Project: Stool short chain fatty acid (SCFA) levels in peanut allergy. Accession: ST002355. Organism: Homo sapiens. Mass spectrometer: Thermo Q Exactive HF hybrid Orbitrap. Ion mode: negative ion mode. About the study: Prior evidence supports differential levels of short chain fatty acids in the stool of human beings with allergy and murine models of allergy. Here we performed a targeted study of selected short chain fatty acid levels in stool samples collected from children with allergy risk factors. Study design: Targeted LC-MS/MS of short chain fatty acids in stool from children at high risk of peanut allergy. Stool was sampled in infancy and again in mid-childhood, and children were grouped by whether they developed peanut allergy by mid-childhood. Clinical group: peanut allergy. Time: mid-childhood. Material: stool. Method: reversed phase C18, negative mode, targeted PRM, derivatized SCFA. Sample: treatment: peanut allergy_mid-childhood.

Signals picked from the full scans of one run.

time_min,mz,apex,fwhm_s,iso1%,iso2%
5.28,255.951,6.0e3,4,-,-
5.29,182.988,6.0e3,3,-,-
5.29,171.027,7.2e3,9,-,-
5.29,195.906,7.9e3,6,-,-
5.29,231.854,6.8e3,6,-,-
5.29,351.901,6.7e3,7,-,-
5.29,330.839,6.4e3,3,-,-
5.30,372.903,7.0e3,5,-,-
5.30,319.942,6.3e3,4,-,-
5.31,353.857,9.1e3,5,-,-
5.31,174.828,6.3e3,3,-,-
5.31,242.080,6.7e3,2,-,-
5.31,276.922,6.1e3,2,-,-
5.33,348.168,7.8e3,3,-,-
5.33,240.911,7.8e3,28,-,-
5.33,353.857,6.4e3,2,-,-
5.33,175.886,7.2e3,9,-,-
5.33,319.888,5.9e3,4,-,-
5.33,276.992,7.0e3,4,-,-
5.33,233.004,6.8e3,8,-,-
5.33,318.875,6.4e3,11,-,-
5.33,182.896,6.3e3,12,-,-
5.34,195.906,8.7e3,9,-,-
5.34,359.871,7.6e3,36,-,-
5.34,200.919,6.9e3,22,-,-
5.34,238.083,6.9e3,1,-,-
5.34,182.977,6.2e3,11,-,-
5.35,304.090,7.2e3,3,-,-
5.35,291.875,6.9e3,10,-,-
5.35,331.109,6.7e3,3,-,-
5.35,369.861,6.0e3,3,-,-
5.35,191.930,6.0e3,6,-,-
5.35,196.852,5.9e3,6,-,-
5.36,207.877,1.3e4,5,-,-
5.36,174.914,9.7e3,8,-,-
5.36,359.853,6.9e3,32,-,-
5.36,241.108,9.4e3,3,-,-
5.36,333.898,8.9e3,31,-,-
5.36,252.996,6.5e3,5,-,-
5.37,353.856,7.8e3,5,-,-
